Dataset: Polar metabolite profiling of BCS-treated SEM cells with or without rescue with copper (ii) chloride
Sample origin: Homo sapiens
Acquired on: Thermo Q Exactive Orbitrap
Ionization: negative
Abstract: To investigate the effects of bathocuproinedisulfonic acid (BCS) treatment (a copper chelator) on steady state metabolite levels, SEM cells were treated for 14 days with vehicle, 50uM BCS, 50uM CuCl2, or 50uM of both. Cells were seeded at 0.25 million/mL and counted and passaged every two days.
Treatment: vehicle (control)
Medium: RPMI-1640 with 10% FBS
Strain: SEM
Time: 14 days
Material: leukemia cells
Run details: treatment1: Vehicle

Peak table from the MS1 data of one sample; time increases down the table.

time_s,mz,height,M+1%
1110,270.942,1.9e6,-
1110,368.885,9.8e5,-
1110,950.694,6.0e5,-
1110,873.384,5.5e5,-
1110,772.250,4.6e5,-
1110,190.944,4.5e5,-
1110,314.919,4.3e5,-
1110,180.926,3.3e5,-
1110,156.955,3.2e5,-
1110,142.982,2.6e5,-
1110,412.886,2.3e5,-
1110,792.746,2.2e5,-
1110,182.005,2.2e5,-
1110,402.372,1.8e5,-
1110,138.999,1.7e5,-
1110,328.879,1.5e5,-
1110,150.962,1.5e5,-
1110,295.039,1.5e5,-
1110,574.821,1.2e5,-
1111,484.850,1.3e6,13
1111,683.444,4.2e5,-
1111,400.825,2.3e5,-
1111,438.865,1.7e5,-
1111,228.913,1.7e5,-
1111,692.786,1.2e5,-
1111,652.791,1.9e6,-
1111,376.907,1.6e6,10
1111,441.864,1.4e6,-
1111,277.925,1.3e6,-
1111,897.709,1.3e6,-
1111,164.964,1.3e6,-
1111,189.943,1.1e6,-
1111,758.759,8.6e5,-
1111,162.953,8.5e5,-
1111,82.975,7.7e5,-
1111,754.088,7.0e5,-
1111,228.922,6.8e5,-
1111,970.689,5.4e5,-
1111,719.266,5.2e5,124
1111,163.015,4.4e5,-
1111,91.639,4.1e5,-
1111,124.972,3.2e5,-
1111,208.954,2.9e5,-
1111,188.930,2.8e5,-
1111,286.891,2.6e5,-
1111,378.886,2.6e5,-
1111,102.990,2.3e5,-
1111,648.120,2.2e5,-
1111,242.947,1.8e5,-
1111,71.011,1.7e5,-
1111,661.450,1.7e5,-
1111,335.060,1.6e5,-
1111,230.947,1.5e5,-
1111,420.865,1.5e5,-
1111,388.887,1.5e5,-
1111,355.874,1.4e5,-
1111,83.726,1.3e5,-
1111,76.200,1.2e5,-
1111,250.145,1.1e5,-
1113,614.804,4.4e5,-
1113,294.869,1.9e5,-
1113,294.931,1.4e5,-
1113,368.384,1.7e6,-
1113,401.370,1.6e6,-
1113,80.012,1.2e6,-
1113,877.714,1.2e6,-
1113,190.955,1.1e6,-
1113,296.920,9.8e5,-
1113,309.951,8.7e5,-
1113,838.063,6.9e5,-
1113,633.297,6.7e5,53
1113,686.281,6.6e5,-
1113,895.372,6.0e5,-
1113,295.405,5.4e5,-
1113,145.984,5.2e5,-
1113,739.262,4.8e5,68
1113,580.313,3.9e5,-
1113,468.855,3.8e5,-
1113,489.853,3.6e5,-
1113,244.963,3.4e5,-
1113,211.953,3.4e5,-
1113,408.884,3.0e5,-
1113,246.898,2.9e5,-
1113,389.877,2.8e5,-
1113,673.799,2.5e5,-
1113,454.352,1.8e5,-
1113,684.113,1.8e5,-
1113,481.888,1.7e5,-
1113,271.946,1.5e5,-
1113,100.219,1.4e5,-
1113,82.087,1.4e5,-
1113,620.816,1.3e5,-
1113,158.989,1.1e5,-
1114,579.812,1.8e6,-
1114,526.828,7.2e5,-
1114,560.317,5.2e5,-
1114,540.820,1.3e5,-
1114,844.729,1.5e6,-
1114,269.958,1.3e6,-
1114,908.712,1.2e6,-
